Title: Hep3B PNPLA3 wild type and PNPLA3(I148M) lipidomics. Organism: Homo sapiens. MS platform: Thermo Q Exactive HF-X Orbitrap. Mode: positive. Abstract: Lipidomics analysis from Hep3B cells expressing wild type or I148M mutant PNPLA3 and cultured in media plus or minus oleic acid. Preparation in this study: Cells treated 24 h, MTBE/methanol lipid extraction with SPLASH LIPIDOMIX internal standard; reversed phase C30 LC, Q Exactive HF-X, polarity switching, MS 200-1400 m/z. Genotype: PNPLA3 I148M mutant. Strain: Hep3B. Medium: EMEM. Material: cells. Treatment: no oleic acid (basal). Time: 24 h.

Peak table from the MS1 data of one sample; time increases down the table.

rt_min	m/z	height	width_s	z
21.93	1281.217	1.9e6	6	1
21.93	408.368	7.2e5	55	-
21.94	603.534	2.2e6	5	-
21.94	1007.840	2.1e6	5	1
21.94	1955.788	1.1e6	5	1
21.94	978.899	9.9e5	4	-
21.94	452.395	8.1e5	193	-
21.94	424.362	7.1e5	7	-
21.94	204.098	6.2e5	200	-
21.96	1929.773	5.8e6	5	1
21.96	1042.936	2.9e6	6	1
21.96	240.219	1.5e6	5	-
21.96	996.038	1.2e6	5	-
21.96	977.909	1.1e6	4	-
21.96	943.866	1.0e6	5	-
21.96	1625.509	9.2e5	7	1
21.96	659.599	8.9e5	12	-
21.96	686.657	7.7e5	12	-
21.97	981.824	6.9e6	5	1
21.97	952.242	3.5e6	5	-
21.97	969.666	3.4e6	5	-
21.97	953.233	2.4e6	5	-
21.97	970.684	2.2e6	4	-
21.97	384.326	1.4e6	33	-
21.97	960.346	1.4e6	4	-
21.97	240.226	1.1e6	7	-
21.97	644.495	9.2e5	193	-
21.97	240.470	8.7e5	5	-
21.97	240.477	8.6e5	5	-
21.97	954.224	8.4e5	3	-
21.97	961.420	8.2e5	4	3
21.97	302.794	8.2e5	14	-
21.97	639.582	7.8e5	137	-
21.99	214.391	1.5e6	14	-
21.99	715.660	6.7e5	7	-
21.99	1089.960	6.2e5	10	-
22.00	1877.742	7.0e6	5	1
22.00	551.503	4.0e6	5	1
22.00	1295.233	2.7e6	4	1
22.00	943.296	2.2e6	4	-
22.00	926.575	2.1e6	5	-
22.00	1599.493	1.8e6	6	1
22.00	927.566	1.6e6	4	-
22.00	1573.479	1.3e6	5	1
22.00	944.311	1.3e6	4	-
22.00	1335.265	1.2e6	7	1
22.00	537.535	7.9e5	181	-
22.00	934.352	7.0e5	5	-
22.00	233.722	6.8e5	9	-
22.00	674.619	6.2e5	61	-
22.02	1011.913	6.8e6	11	-
22.02	1321.249	4.7e6	5	1
22.02	1851.725	3.8e6	7	1
22.02	666.659	2.3e6	186	-
22.02	935.772	2.1e6	7	-
22.02	633.581	1.9e6	5	1
22.02	935.971	1.8e6	8	-
22.02	233.966	6.5e5	9	-
22.03	990.906	7.5e6	8	1
22.03	955.809	4.6e6	8	1
22.03	657.593	3.5e6	186	-
22.03	1348.268	2.1e6	4	1
22.03	1689.543	1.8e6	6	1
22.03	1437.313	1.7e6	4	1
22.03	1411.295	1.6e6	4	-
22.03	700.607	1.5e6	187	-
22.03	605.550	1.3e6	11	1
22.03	394.352	9.6e5	32	-
22.03	233.716	8.0e5	9	-
22.03	287.273	6.1e5	7	-
22.05	777.651	2.0e6	4	1
22.05	1715.560	1.7e6	6	1
22.05	1050.943	1.6e6	9	1
22.05	496.421	1.1e6	191	-
22.05	1413.303	9.9e5	4	-
22.06	383.331	1.4e6	5	-
22.06	942.844	9.0e5	8	-
22.07	668.617	2.2e6	184	-
22.07	689.642	2.0e6	13	-
22.07	575.503	1.3e6	5	1
22.07	930.848	8.5e5	6	-
22.07	734.680	7.6e5	5	-
22.07	681.595	7.2e5	12	-
22.07	468.390	6.2e5	182	-
22.09	635.597	5.2e6	7	1
22.09	876.801	5.2e6	4	1
22.09	902.817	4.3e6	4	1
22.09	850.785	3.0e6	3	1
22.09	702.651	2.2e6	185	-
22.09	607.566	1.9e6	7	1
22.09	848.770	1.9e6	5	1
22.09	579.535	1.8e6	5	-
22.09	874.786	1.5e6	8	-
22.09	824.768	1.0e6	5	-
22.11	1038.941	6.4e6	11	-
22.11	964.891	4.4e6	5	1
22.11	1825.713	1.7e6	5	1
22.11	916.928	9.3e5	5	-
22.11	760.698	7.4e5	6	-
22.11	688.521	7.1e5	192	-
22.11	1215.005	6.7e5	4	-
22.11	1079.944	6.7e5	13	1
22.11	386.341	6.1e5	17	-
22.12	929.792	2.4e6	5	1
22.12	549.487	1.5e6	6	1
22.12	1800.697	1.3e6	5	-
22.12	968.886	1.2e6	18	-
22.12	1891.757	1.1e6	4	1
22.12	1022.912	9.9e5	5	1
22.12	1041.948	7.1e5	8	-
22.12	1918.777	6.1e5	5	1
22.14	1005.882	2.5e6	5	1
22.14	663.629	1.9e6	4	1
22.14	1056.952	1.1e6	5	1
22.14	523.472	8.6e5	6	-
22.14	1548.466	8.0e5	4	-
22.14	218.211	7.1e5	66	-
22.15	979.866	7.5e6	5	1
22.15	1295.236	2.7e6	4	1
22.15	985.882	2.5e6	51	-
22.15	995.840	2.1e6	5	1
22.15	1027.947	2.0e6	9	1
22.15	1865.743	7.6e5	4	1
22.16	1030.937	3.3e6	6	1
22.16	1361.282	1.6e6	4	1
22.16	1024.926	1.4e6	10	1
22.16	746.563	7.5e5	180	-
22.16	1932.793	6.2e5	4	1
22.18	722.681	2.2e6	4	-
22.18	313.321	1.8e6	226	1
22.18	675.628	1.7e6	8	1
22.18	717.613	8.7e5	18	-
22.18	1053.930	6.1e5	12	-
22.19	953.851	4.2e6	4	1
22.19	1090.974	3.7e6	6	1
22.19	1004.921	2.3e6	4	1
22.19	1026.942	2.3e6	9	-
22.19	969.825	9.0e5	7	1
22.24	1064.957	7.7e6	9	1
22.24	969.891	6.2e5	16	-
22.25	1396.227	6.8e5	5	1
22.27	1349.281	4.1e6	5	1
22.27	1047.983	4.0e6	4	1
22.27	1380.247	3.7e6	5	1
22.27	243.211	2.6e6	4	-
22.27	1358.271	2.1e6	5	1
22.27	257.226	1.6e6	5	-
22.27	391.284	1.4e6	54	-
22.27	259.242	1.4e6	7	-
22.27	215.180	1.3e6	5	-
22.27	273.257	1.1e6	4	-
22.27	247.242	9.9e5	4	-
22.27	233.226	9.9e5	4	-
22.27	201.164	9.6e5	4	-
22.27	229.195	8.5e5	4	-
22.27	219.211	8.4e5	4	-
22.27	1627.525	7.5e5	5	1
22.27	217.195	6.3e5	5	-
22.27	1006.861	6.1e5	22	-
22.28	419.315	3.2e6	200	1
22.28	723.679	2.5e6	6	1
22.28	752.691	1.6e6	5	1
22.28	287.273	1.5e6	5	-
22.28	679.635	1.0e6	18	1
22.28	203.179	9.8e5	4	-
22.28	371.436	6.2e5	4	-
22.30	892.868	3.2e6	6	1
22.30	1401.312	2.7e6	8	1
22.30	1693.574	1.4e6	5	1
22.30	619.602	8.9e5	4	-
22.30	367.284	6.5e5	4	-
22.31	1019.896	5.9e6	5	1
22.31	748.696	4.8e6	5	1
22.31	1036.927	3.6e6	5	1
22.31	1070.969	2.4e6	5	1
22.31	1035.873	2.0e6	5	1
22.31	1667.558	1.8e6	5	1
22.31	747.662	1.3e6	29	-
22.31	1055.970	7.4e5	4	-
22.31	918.884	6.7e5	11	-
22.31	1057.992	6.2e5	4	-
22.33	1041.958	6.3e6	8	1
22.33	715.660	3.7e6	6	1
22.33	979.906	1.7e6	5	-
22.33	605.549	1.1e6	5	-
22.33	999.096	9.6e5	11	-
22.33	512.301	9.3e5	6	-
22.33	732.550	9.2e5	185	-
22.33	927.833	8.6e5	4	-
22.33	1673.515	7.3e5	4	-
22.33	593.588	7.3e5	6	-
22.34	1009.856	5.9e6	6	1
22.34	1959.819	4.5e6	5	1
22.34	577.519	4.0e6	6	-
22.34	1031.976	2.1e6	6	-
22.34	866.853	1.9e6	5	1
22.34	1985.839	1.7e6	5	1
22.34	247.227	9.4e5	9	-
22.34	1453.345	6.9e5	6	1
22.34	247.234	6.5e5	10	-
